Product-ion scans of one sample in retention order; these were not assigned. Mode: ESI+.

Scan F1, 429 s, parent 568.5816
• 249.0749 (27)
• 276.9626 (27)
• 281.0894 (84)
• 300.9710 (100)
• 319.0381 (20)
• 510.0524 (20)
• 525.2509 (50)
• 549.1484 (57)
• 551.1118 (42)
• 551.9795 (21)

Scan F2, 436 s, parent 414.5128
• 150.1303 (100)
• 151.1068 (14)
• 204.1369 (66)
• 205.1617 (12)
• 253.1793 (8)
• 382.2693 (68)
• 383.2808 (16)
• 396.2934 (92)
• 397.3101 (25)
• 412.2986 (13)

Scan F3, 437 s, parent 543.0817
• 396.2982 (22)
• 397.2951 (12)
• 424.3061 (3)
• 441.2408 (6)
• 442.3261 (4)
• 495.3535 (100)
• 496.3231 (32)
• 497.3694 (8)
• 524.9500 (3)
• 541.3533 (4)

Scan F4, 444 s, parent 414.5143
• 150.1189 (72)
• 204.1646 (80)
• 205.1134 (11)
• 272.1013 (10)
• 382.2914 (69)
• 383.4531 (13)
• 395.2118 (18)
• 396.2926 (100)
• 397.2620 (43)
• 398.2220 (18)

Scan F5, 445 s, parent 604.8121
• 407.2004 (6)
• 533.0634 (35)
• 534.0130 (10)
• 545.0763 (6)
• 561.0007 (52)
• 561.9904 (15)
• 563.0209 (7)
• 585.0386 (100)
• 586.0179 (46)
• 587.0168 (14)

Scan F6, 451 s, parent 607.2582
• 505.1021 (33)
• 519.1107 (63)
• 520.1031 (24)
• 529.0428 (21)
• 547.0787 (100)
• 548.0565 (34)
• 561.0962 (22)
• 579.0513 (38)
• 589.0344 (91)
• 590.0452 (30)

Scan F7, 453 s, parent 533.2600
• 455.0574 (3)
• 468.9999 (5)
• 473.0366 (3)
• 486.0311 (10)
• 487.0931 (7)
• 488.0418 (4)
• 504.0297 (5)
• 515.0372 (100)
• 516.0183 (37)
• 517.0457 (7)

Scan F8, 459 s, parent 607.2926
• 504.9420 (17)
• 519.0520 (15)
• 546.0183 (36)
• 547.0576 (60)
• 547.9924 (19)
• 579.0498 (27)
• 588.0885 (18)
• 589.0662 (100)
• 590.0805 (41)
• 591.0108 (23)

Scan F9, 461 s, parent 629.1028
• 398.1807 (21)
• 566.1382 (100)
• 567.1406 (58)
• 586.0356 (37)
• 594.1482 (19)
• 609.2993 (28)
• 610.0459 (36)
• 611.0753 (66)
• 611.9800 (40)
• 612.2433 (26)

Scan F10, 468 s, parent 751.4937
• 340.1505 (100)
• 341.1634 (20)
• 358.1320 (47)
• 359.1055 (17)
• 360.9920 (9)
• 376.1234 (26)
• 377.1229 (13)
• 377.3196 (11)
• 732.3228 (9)
• 733.0557 (10)

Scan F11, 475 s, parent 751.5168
• 292.0475 (16)
• 330.1404 (22)
• 340.1191 (100)
• 341.1543 (16)
• 358.1531 (88)
• 359.1306 (29)
• 376.1241 (15)
• 378.7448 (12)
• 714.9107 (15)
• 733.2200 (18)

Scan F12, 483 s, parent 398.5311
• 253.1375 (18)
• 285.1598 (23)
• 287.1537 (23)
• 339.2607 (16)
• 363.3584 (21)
• 367.1219 (13)
• 379.3117 (24)
• 380.3037 (22)
• 381.2334 (100)
• 382.2814 (17)

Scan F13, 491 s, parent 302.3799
• 105.0627 (5)
• 112.0700 (3)
• 123.9869 (15)
• 142.0601 (100)
• 143.0391 (7)
• 159.1083 (2)
• 161.0973 (18)
• 256.2753 (3)
• 283.1019 (7)
• 284.1201 (4)

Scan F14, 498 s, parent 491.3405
• 444.0446 (48)
• 445.0653 (32)
• 447.0616 (82)
• 448.0508 (35)
• 462.0759 (45)
• 463.0515 (32)
• 473.0139 (100)
• 474.0154 (23)
• 476.0105 (77)
• 477.0447 (25)

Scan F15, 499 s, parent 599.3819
• 513.1144 (20)
• 529.0668 (44)
• 541.0164 (40)
• 556.0292 (29)
• 557.0591 (100)
• 558.0648 (33)
• 559.0608 (20)
• 581.0369 (40)
• 582.1039 (36)
• 583.0256 (19)

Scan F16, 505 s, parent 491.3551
• 444.0596 (59)
• 445.0472 (35)
• 447.0098 (87)
• 448.0266 (28)
• 461.0104 (22)
• 462.0490 (46)
• 463.0874 (32)
• 473.0592 (100)
• 474.0200 (33)
• 475.9953 (57)

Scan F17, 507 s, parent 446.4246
• 175.1862 (43)
• 216.0807 (21)
• 272.0810 (41)
• 298.0698 (12)
• 336.0798 (14)
• 342.1667 (12)
• 384.1831 (19)
• 398.1422 (10)
• 428.2116 (100)
• 429.2133 (30)

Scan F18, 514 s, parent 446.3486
• 175.1407 (41)
• 216.0304 (11)
• 260.0445 (10)
• 268.0499 (12)
• 272.0545 (25)
• 384.2316 (29)
• 409.2362 (9)
• 427.2375 (12)
• 428.2180 (100)
• 429.2617 (41)

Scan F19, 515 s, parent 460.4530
• 342.1667 (22)
• 415.1783 (100)
• 416.1355 (21)
• 423.2314 (16)
• 425.2573 (19)
• 426.2617 (21)
• 441.2493 (37)
• 442.2393 (17)
• 443.2284 (40)
• 444.1830 (30)

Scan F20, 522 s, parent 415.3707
• 117.0945 (8)
• 119.0976 (100)
• 120.0586 (10)
• 127.0082 (5)
• 133.0246 (17)
• 151.0493 (3)
• 277.0287 (8)
• 295.0160 (23)
• 386.0948 (6)
• 397.1419 (14)

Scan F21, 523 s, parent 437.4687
• 161.1175 (35)
• 271.0369 (47)
• 303.1191 (100)
• 304.0822 (16)
• 337.0531 (13)
• 377.2580 (15)
• 378.2208 (14)
• 393.1157 (12)
• 407.2944 (16)
• 421.4089 (11)

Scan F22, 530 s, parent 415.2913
• 119.1056 (100)
• 133.0195 (28)
• 151.0825 (13)
• 277.0226 (17)
• 295.0612 (30)
• 386.0691 (17)
• 395.2760 (39)
• 396.9305 (18)
• 397.2166 (24)
• 398.2203 (19)

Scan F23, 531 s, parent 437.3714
• 161.0947 (52)
• 241.9907 (32)
• 257.0256 (77)
• 275.2041 (44)
• 337.2347 (35)
• 377.9011 (35)
• 418.1668 (55)
• 419.2835 (100)
• 420.1869 (61)
• 421.2176 (55)

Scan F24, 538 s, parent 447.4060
• 175.0821 (9)
• 247.1304 (23)
• 328.1885 (8)
• 346.1529 (18)
• 411.3221 (6)
• 412.1989 (9)
• 427.9289 (7)
• 428.2953 (11)
• 429.2709 (100)
• 430.2401 (35)

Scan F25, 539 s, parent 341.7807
• 184.1594 (34)
• 185.1781 (8)
• 186.2320 (71)
• 187.1613 (15)
• 198.9722 (13)
• 200.1585 (100)
• 201.0406 (24)
• 202.2438 (15)
• 288.1409 (13)
• 323.1926 (15)

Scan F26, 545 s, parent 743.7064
• 395.0585 (16)
• 539.1902 (40)
• 540.2263 (16)
• 551.1593 (17)
• 567.1614 (20)
• 569.2026 (72)
• 713.3303 (100)
• 714.3221 (29)
• 715.3165 (14)
• 725.3077 (14)

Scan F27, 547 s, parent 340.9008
• 137.1306 (12)
• 155.1100 (7)
• 186.1999 (100)
• 187.1212 (8)
• 200.1727 (93)
• 201.2033 (10)
• 305.1454 (6)
• 321.1739 (11)
• 322.1676 (22)
• 323.1620 (8)

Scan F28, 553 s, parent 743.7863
• 539.2078 (41)
• 541.2128 (12)
• 567.1352 (16)
• 569.2342 (62)
• 570.1417 (15)
• 683.3646 (15)
• 713.3501 (100)
• 714.3041 (46)
• 715.3691 (17)
• 725.2727 (14)

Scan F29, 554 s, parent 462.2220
• 342.1412 (32)
• 360.1630 (65)
• 361.2148 (14)
• 402.1964 (16)
• 409.3226 (12)
• 426.2116 (15)
• 427.3129 (12)
• 443.2921 (16)
• 444.2005 (100)
• 445.1975 (50)

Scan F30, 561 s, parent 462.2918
• 342.1573 (29)
• 360.1622 (61)
• 384.1774 (13)
• 402.1625 (25)
• 408.1427 (14)
• 426.2604 (20)
• 442.2803 (94)
• 443.2444 (38)
• 444.2015 (100)
• 445.1950 (60)

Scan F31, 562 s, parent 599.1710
• 539.0179 (27)
• 540.0206 (12)
• 555.0526 (8)
• 556.0798 (65)
• 556.9978 (100)
• 558.0184 (22)
• 559.0751 (7)
• 580.9991 (35)
• 582.0071 (14)
• 582.9929 (5)

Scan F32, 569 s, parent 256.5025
• 149.1253 (36)
• 157.1469 (35)
• 213.2026 (43)
• 219.2638 (68)
• 227.0843 (42)
• 229.1607 (51)
• 233.8655 (34)
• 236.7989 (35)
• 237.1669 (100)
• 239.1485 (57)

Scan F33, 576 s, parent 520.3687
• 184.0514 (100)
• 185.0498 (6)
• 486.1971 (3)
• 502.3059 (89)
• 503.2941 (25)

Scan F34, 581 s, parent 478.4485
• 337.2596 (100)
• 338.2391 (18)
• 339.2657 (2)
• 349.0067 (3)
• 361.1744 (4)
• 416.1736 (2)
• 459.2238 (16)
• 460.2271 (20)
• 461.2715 (11)
• 462.0945 (4)

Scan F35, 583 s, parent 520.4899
• 184.0469 (97)
• 365.0891 (9)
• 451.0678 (6)
• 477.1788 (7)
• 478.1459 (6)
• 479.0864 (10)
• 487.1645 (7)
• 502.2889 (100)
• 503.3192 (25)
• 504.2400 (12)

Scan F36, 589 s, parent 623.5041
• 299.1190 (12)
• 349.1130 (100)
• 419.1835 (46)
• 423.1296 (10)
• 456.4107 (8)
• 469.1601 (39)
• 581.0159 (19)
• 604.9980 (8)
• 605.9706 (8)
• 621.3380 (95)

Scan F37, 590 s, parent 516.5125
• 382.1373 (11)
• 413.1324 (8)
• 471.2344 (7)
• 482.1412 (7)
• 484.1490 (100)
• 485.1505 (33)
• 486.1898 (40)
• 497.2153 (18)
• 498.3268 (14)
• 499.2773 (20)

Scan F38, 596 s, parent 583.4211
• 523.0394 (11)
• 523.9825 (3)
• 526.0229 (3)
• 541.0359 (100)
• 542.0308 (31)
• 543.0243 (6)
• 549.9783 (3)
• 565.0283 (54)
• 566.0151 (17)
• 567.0438 (5)

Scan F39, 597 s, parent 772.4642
• 413.1268 (45)
• 596.1576 (22)
• 598.1545 (28)
• 609.1188 (100)
• 610.1304 (62)
• 724.2524 (24)
• 742.2703 (57)
• 743.2394 (23)
• 754.2162 (18)
• 757.2624 (18)

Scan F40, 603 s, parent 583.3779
• 375.2332 (5)
• 523.0673 (8)
• 541.0480 (100)
• 542.0492 (36)
• 543.0653 (7)
• 550.0321 (6)
• 550.9424 (4)
• 565.0436 (70)
• 566.0388 (20)
• 567.0594 (5)

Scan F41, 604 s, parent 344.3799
• 102.1074 (67)
• 120.0597 (75)
• 142.0049 (32)
• 213.1245 (41)
• 214.0971 (54)
• 287.0810 (44)
• 288.1491 (46)
• 289.1653 (86)
• 300.3090 (100)
• 301.0846 (49)

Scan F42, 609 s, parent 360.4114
• 156.0318 (4)
• 175.1420 (27)
• 177.1139 (10)
• 186.0519 (9)
• 187.1453 (4)
• 248.0434 (5)
• 332.2065 (34)
• 333.1916 (7)
• 342.1747 (100)
• 343.1809 (22)

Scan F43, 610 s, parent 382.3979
• 177.9283 (7)
• 196.0117 (100)
• 219.9601 (7)
• 247.8971 (7)
• 248.1516 (8)
• 338.1156 (6)
• 352.1388 (9)
• 364.1760 (17)
• 365.1065 (15)
• 366.0533 (6)

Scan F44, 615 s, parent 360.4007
• 130.0705 (4)
• 156.0696 (4)
• 170.0987 (6)
• 175.1245 (26)
• 177.1794 (10)
• 186.0162 (7)
• 205.1879 (6)
• 332.1591 (26)
• 342.1986 (100)
• 343.1930 (25)

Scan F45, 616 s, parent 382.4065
• 195.9709 (100)
• 197.0035 (13)
• 219.9719 (15)
• 289.1251 (10)
• 313.1830 (11)
• 319.0842 (13)
• 352.1003 (31)
• 353.0853 (12)
• 364.1508 (35)
• 365.1937 (14)

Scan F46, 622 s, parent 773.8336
• 413.1158 (14)
• 414.1067 (13)
• 416.1177 (23)
• 609.1171 (25)
• 610.1331 (18)
• 713.2982 (14)
• 742.2900 (100)
• 743.2774 (67)
• 744.2768 (23)
• 745.2563 (14)

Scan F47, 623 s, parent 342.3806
• 173.1772 (13)
• 213.1478 (27)
• 246.1107 (11)
• 255.1591 (17)
• 283.1592 (21)
• 286.1174 (27)
• 288.1094 (100)
• 300.1198 (50)
• 301.0891 (11)
• 312.1931 (11)

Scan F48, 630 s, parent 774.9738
• 416.0985 (44)
• 597.1363 (18)
• 599.0692 (14)
• 609.1356 (19)
• 610.0875 (39)
• 611.1411 (29)
• 743.2291 (100)
• 744.2103 (29)
• 745.2330 (24)
• 755.3033 (20)

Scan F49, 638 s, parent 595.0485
• 283.1621 (2)
• 297.0129 (12)
• 298.0217 (100)
• 299.0444 (16)
• 342.1230 (2)
• 577.2536 (11)
• 578.2203 (6)
• 579.3107 (3)

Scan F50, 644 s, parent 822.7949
• 384.1913 (87)
• 385.1985 (19)
• 400.1586 (43)
• 401.1484 (11)
• 545.2127 (15)
• 561.2192 (32)
• 645.2684 (46)
• 646.2310 (12)
• 661.2448 (100)
• 662.2462 (34)

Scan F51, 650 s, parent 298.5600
• 135.1780 (8)
• 137.1469 (9)
• 183.1091 (8)
• 197.1782 (8)
• 209.1636 (9)
• 227.0535 (12)
• 261.0458 (13)
• 263.9908 (22)
• 279.1909 (100)
• 280.0617 (9)

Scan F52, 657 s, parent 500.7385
• 236.1470 (6)
• 359.2091 (5)
• 438.1833 (21)
• 439.2252 (6)
• 458.1358 (7)
• 481.1839 (5)
• 482.3739 (100)
• 483.3833 (33)
• 484.3534 (4)
• 485.2813 (15)

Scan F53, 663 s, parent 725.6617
• 405.3164 (30)
• 423.3083 (28)
• 433.2923 (18)
• 435.2868 (100)
• 453.2968 (49)
• 695.2482 (55)
• 695.4566 (30)
• 696.3347 (32)
• 705.4067 (36)
• 709.3629 (19)

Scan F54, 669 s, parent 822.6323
• 384.0959 (9)
• 423.1802 (7)
• 555.2047 (7)
• 645.2555 (10)
• 661.2947 (9)
• 716.3010 (52)
• 717.3151 (21)
• 804.3438 (100)
• 805.3209 (56)
• 806.3742 (14)

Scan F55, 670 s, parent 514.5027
• 292.0728 (5)
• 304.1326 (5)
• 342.1486 (5)
• 450.2601 (5)
• 460.2553 (7)
• 478.2602 (29)
• 479.2788 (11)
• 481.2075 (4)
• 496.2318 (100)
• 497.2652 (24)

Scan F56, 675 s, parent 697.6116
• 251.1888 (7)
• 405.2458 (12)
• 417.3181 (22)
• 423.2985 (11)
• 424.2767 (7)
• 435.3166 (100)
• 436.2976 (27)
• 453.2780 (69)
• 454.2412 (20)
• 679.0735 (10)

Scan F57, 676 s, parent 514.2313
• 301.1706 (5)
• 327.1761 (7)
• 335.1828 (9)
• 384.1920 (7)
• 478.2068 (15)
• 485.0996 (9)
• 486.1682 (5)
• 495.2779 (100)
• 496.2448 (62)
• 497.1873 (17)

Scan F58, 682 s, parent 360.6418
• 175.1060 (5)
• 186.0717 (2)
• 268.2708 (100)
• 269.2944 (22)
• 332.1699 (7)
• 333.2599 (3)
• 342.1591 (19)
• 343.2239 (6)

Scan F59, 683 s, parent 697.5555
• 405.2735 (20)
• 417.3236 (11)
• 423.2786 (15)
• 435.2858 (100)
• 436.2489 (27)
• 453.2689 (50)
• 454.2199 (10)
• 656.9539 (8)
• 678.2991 (8)
• 679.2559 (15)

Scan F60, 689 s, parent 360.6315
• 170.0633 (6)
• 175.1685 (22)
• 177.1119 (8)
• 186.0843 (8)
• 205.2315 (5)
• 268.2672 (65)
• 332.1645 (41)
• 341.2886 (7)
• 342.1320 (100)
• 343.1576 (11)

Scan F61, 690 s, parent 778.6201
• 356.1043 (42)
• 435.2997 (25)
• 453.2303 (31)
• 545.1783 (26)
• 617.1962 (97)
• 618.2064 (17)
• 631.2383 (18)
• 697.0688 (22)
• 697.3651 (22)
• 776.3691 (100)

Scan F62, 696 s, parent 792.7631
• 370.1012 (27)
• 384.1174 (61)
• 531.1787 (72)
• 532.1768 (32)
• 545.1929 (19)
• 559.1697 (75)
• 560.2410 (21)
• 631.2302 (100)
• 632.1703 (25)
• 645.2286 (43)

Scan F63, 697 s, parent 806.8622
• 266.1186 (10)
• 284.1017 (5)
• 384.1553 (85)
• 385.1640 (20)
• 402.1651 (4)
• 545.2079 (35)
• 546.1968 (9)
• 645.2599 (100)
• 646.2354 (34)
• 647.2752 (6)

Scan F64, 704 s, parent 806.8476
• 266.0838 (9)
• 284.1010 (3)
• 384.1359 (91)
• 385.1090 (14)
• 402.1637 (8)
• 545.2056 (33)
• 546.1747 (10)
• 645.2565 (100)
• 646.2261 (35)
• 647.2308 (6)

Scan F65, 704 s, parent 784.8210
• 234.0952 (8)
• 244.0975 (60)
• 262.1039 (100)
• 263.0854 (12)
• 280.1448 (8)
• 362.2130 (14)
• 495.1525 (12)
• 523.1913 (15)
• 541.1763 (16)
• 623.2437 (12)

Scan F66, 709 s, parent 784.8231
• 234.1246 (13)
• 244.0750 (40)
• 262.1080 (100)
• 263.1117 (13)
• 362.1680 (14)
• 523.1705 (22)
• 524.1982 (7)
• 541.2228 (12)
• 623.3256 (9)
• 756.3204 (7)

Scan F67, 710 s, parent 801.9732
• 541.2237 (3)
• 784.3735 (100)
• 785.3039 (47)

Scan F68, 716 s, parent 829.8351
• 244.1159 (18)
• 262.1176 (26)
• 263.1119 (4)
• 495.1916 (3)
• 523.3097 (4)
• 541.1959 (13)
• 784.3310 (100)
• 785.2993 (33)
• 823.3562 (5)
• 824.2869 (5)

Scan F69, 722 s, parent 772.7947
• 266.0766 (11)
• 350.1597 (32)
• 384.1402 (94)
• 385.1391 (23)
• 511.2342 (32)
• 545.2373 (17)
• 611.2650 (100)
• 612.2397 (29)
• 645.2548 (43)
• 693.3501 (16)

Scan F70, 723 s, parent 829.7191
• 244.1004 (25)
• 262.1369 (24)
• 523.2194 (8)
• 541.1907 (15)
• 747.5525 (21)
• 748.5280 (14)
• 749.4551 (5)
• 767.5991 (5)
• 784.3351 (100)
• 785.3038 (36)

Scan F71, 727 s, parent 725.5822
• 405.3541 (17)
• 417.2858 (19)
• 423.2491 (16)
• 435.2876 (100)
• 436.2680 (21)
• 453.2888 (73)
• 454.2769 (15)
• 695.4680 (9)
• 707.4587 (19)
• 708.5288 (9)

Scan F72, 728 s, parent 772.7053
• 350.1854 (35)
• 384.1701 (64)
• 417.2930 (17)
• 511.2102 (33)
• 611.2906 (77)
• 612.2537 (28)
• 645.2399 (37)
• 672.4803 (17)
• 690.4796 (100)
• 691.4319 (22)

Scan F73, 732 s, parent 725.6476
• 399.2831 (7)
• 405.3726 (10)
• 417.2813 (20)
• 423.2921 (16)
• 435.3230 (100)
• 436.2961 (22)
• 453.2805 (61)
• 454.3251 (14)
• 707.4428 (21)
• 708.3373 (8)

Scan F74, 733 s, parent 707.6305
• 399.2772 (16)
• 405.2739 (10)
• 417.3127 (50)
• 418.2557 (11)
• 435.2800 (100)
• 436.2307 (30)
• 453.3319 (19)
• 689.4056 (75)
• 690.1979 (18)
• 690.4487 (12)

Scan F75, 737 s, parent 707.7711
• 399.2917 (17)
• 405.3067 (10)
• 417.3245 (56)
• 418.2598 (15)
• 435.3025 (100)
• 436.2730 (25)
• 453.2660 (15)
• 689.3663 (61)
• 690.1828 (15)
• 690.4796 (16)

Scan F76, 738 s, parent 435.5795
• 249.1306 (32)
• 251.1651 (76)
• 252.1757 (21)
• 277.1840 (70)
• 341.2178 (23)
• 393.2580 (36)
• 399.2847 (28)
• 405.2777 (100)
• 406.2737 (30)
• 417.2526 (56)

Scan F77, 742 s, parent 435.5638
• 195.0924 (25)
• 249.1439 (27)
• 251.1866 (91)
• 277.1810 (77)
• 291.2360 (29)
• 393.2882 (49)
• 399.2947 (35)
• 405.2858 (100)
• 417.2920 (70)
• 418.3274 (27)

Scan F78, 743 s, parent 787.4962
• 399.2998 (8)
• 409.2516 (18)
• 417.3062 (16)
• 435.3094 (100)
• 436.3065 (18)
• 453.2787 (21)
• 671.5355 (8)
• 689.4644 (15)
• 707.4217 (54)
• 708.3932 (11)

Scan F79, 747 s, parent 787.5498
• 384.1785 (22)
• 409.2858 (18)
• 435.3050 (100)
• 436.2695 (15)
• 453.2931 (23)
• 625.3047 (25)
• 626.3038 (12)
• 645.2935 (13)
• 689.4554 (17)
• 707.4139 (40)

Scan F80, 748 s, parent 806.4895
• 384.1430 (84)
• 435.3056 (30)
• 545.2444 (29)
• 645.2834 (100)
• 646.2673 (23)
• 695.4426 (15)
• 707.4286 (28)
• 725.4990 (66)
• 726.2161 (15)
• 726.5508 (18)

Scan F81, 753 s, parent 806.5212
• 266.1138 (16)
• 384.1659 (91)
• 385.1854 (21)
• 435.3341 (17)
• 545.2115 (37)
• 645.2505 (100)
• 646.2347 (28)
• 707.4368 (10)
• 725.4358 (30)
• 726.4826 (9)

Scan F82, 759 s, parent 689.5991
• 265.1612 (43)
• 336.0850 (19)
• 399.2946 (45)
• 410.1427 (51)
• 417.2926 (100)
• 418.3054 (35)
• 419.3232 (15)
• 435.2704 (39)
• 671.5015 (32)
• 687.3275 (95)

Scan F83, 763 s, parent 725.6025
• 405.2685 (13)
• 417.3357 (13)
• 423.2563 (11)
• 435.3136 (100)
• 436.3049 (29)
• 453.2681 (57)
• 454.2568 (17)
• 695.3891 (7)
• 707.3820 (10)
• 708.1663 (6)

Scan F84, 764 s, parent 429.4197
• 241.1815 (16)
• 285.1810 (16)
• 287.1761 (47)
• 303.1929 (12)
• 365.3163 (11)
• 383.3017 (36)
• 384.3314 (13)
• 393.2957 (18)
• 411.3059 (100)
• 412.2893 (28)

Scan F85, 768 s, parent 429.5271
• 241.1907 (16)
• 285.1607 (15)
• 287.1357 (46)
• 305.1888 (11)
• 383.3029 (40)
• 384.3173 (12)
• 393.3105 (13)
• 410.2843 (11)
• 411.3107 (100)
• 412.3353 (28)

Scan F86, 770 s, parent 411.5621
• 191.0566 (12)
• 267.0760 (13)
• 269.1420 (15)
• 281.1574 (12)
• 285.1742 (18)
• 286.1633 (10)
• 287.1446 (14)
• 375.2820 (11)
• 393.3031 (100)
• 394.2911 (23)

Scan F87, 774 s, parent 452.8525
• 184.2048 (2)
• 310.3263 (14)
• 312.3561 (100)
• 313.3575 (22)
• 314.3835 (2)

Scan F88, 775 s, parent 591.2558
• 411.3567 (100)
• 412.3776 (18)
• 429.3239 (16)
• 553.3700 (48)
• 554.3093 (16)
• 571.3500 (13)
• 572.3731 (18)
• 573.2119 (12)
• 574.2179 (10)
• 589.4099 (25)

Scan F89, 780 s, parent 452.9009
• 172.1878 (8)
• 295.0933 (11)
• 309.1635 (40)
• 312.3655 (100)
• 313.3096 (17)
• 325.1223 (31)
• 411.1830 (35)
• 413.2046 (21)
• 432.3708 (9)
• 433.1579 (11)

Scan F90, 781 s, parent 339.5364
• 185.1705 (6)
• 213.1663 (7)
• 227.1570 (8)
• 241.1682 (8)
• 255.2167 (7)
• 269.2357 (7)
• 303.3238 (34)
• 304.2565 (8)
• 321.2768 (100)
• 322.2839 (13)

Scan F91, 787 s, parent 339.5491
• 163.0977 (26)
• 191.1323 (18)
• 199.0844 (16)
• 241.1242 (19)
• 251.2349 (17)
• 255.2062 (19)
• 292.9286 (23)
• 303.2418 (66)
• 304.2905 (17)
• 321.3207 (100)

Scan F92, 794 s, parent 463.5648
• 329.2888 (6)
• 355.2169 (100)
• 356.2110 (26)
• 381.1949 (6)
• 421.3629 (8)
• 430.3265 (6)
• 444.2727 (17)
• 445.1532 (31)
• 446.2784 (11)
• 447.2343 (23)

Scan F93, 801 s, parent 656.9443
• 317.2005 (10)
• 408.1992 (47)
• 409.2182 (13)
• 410.1717 (100)
• 411.1484 (20)
• 424.2044 (15)
• 524.1678 (10)
• 525.1517 (6)
• 538.2140 (7)
• 552.2180 (7)

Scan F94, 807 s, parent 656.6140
• 352.1465 (3)
• 381.1929 (4)
• 382.1693 (4)
• 408.2053 (51)
• 409.2181 (9)
• 410.1620 (100)
• 411.1465 (22)
• 412.0977 (3)
• 424.1978 (8)
• 538.1462 (8)

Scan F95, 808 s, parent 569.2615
• 273.2405 (29)
• 287.1146 (22)
• 342.2289 (29)
• 371.1636 (30)
• 450.1396 (26)
• 521.2050 (22)
• 523.2003 (26)
• 549.4148 (35)
• 550.2106 (33)
• 552.4489 (100)

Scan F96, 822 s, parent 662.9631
• 378.3261 (2)
• 380.3221 (100)
• 381.2849 (31)
• 382.3453 (4)
• 551.1845 (3)
• 607.3368 (3)
• 661.4264 (38)

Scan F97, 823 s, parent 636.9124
• 380.3290 (100)
• 381.3265 (26)
• 382.3418 (3)
• 575.4121 (2)
• 600.3300 (10)
• 601.3083 (5)
• 618.3246 (42)
• 619.3293 (17)
• 620.3188 (7)
• 621.2080 (2)

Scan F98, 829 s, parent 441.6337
• 150.0218 (29)
• 159.1318 (58)
• 173.0134 (25)
• 191.1778 (41)
• 217.1732 (28)
• 233.1595 (27)
• 235.1500 (43)
• 287.2545 (54)
• 423.3366 (100)
• 425.2794 (51)

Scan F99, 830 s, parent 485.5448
• 196.9907 (43)
• 255.1102 (96)
• 256.1627 (63)
• 315.1850 (47)
• 409.4912 (49)
• 455.0992 (44)
• 466.2543 (94)
• 467.2478 (57)
• 468.0965 (44)
• 468.3833 (100)

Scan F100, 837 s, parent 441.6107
• 281.1309 (11)
• 313.2403 (12)
• 315.3143 (12)
• 316.1601 (11)
• 369.1953 (12)
• 381.2549 (24)
• 422.0875 (16)
• 423.3168 (66)
• 424.2850 (100)
• 425.2338 (12)

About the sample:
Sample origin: Fungi
Mass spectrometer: amaZon X
Preparation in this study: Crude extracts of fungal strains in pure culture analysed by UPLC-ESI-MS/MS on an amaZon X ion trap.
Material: crude extract of pure fungal culture
Setting: root endosphere isolate
Method: UPLC-ESI-MS/MS, amaZon X
Data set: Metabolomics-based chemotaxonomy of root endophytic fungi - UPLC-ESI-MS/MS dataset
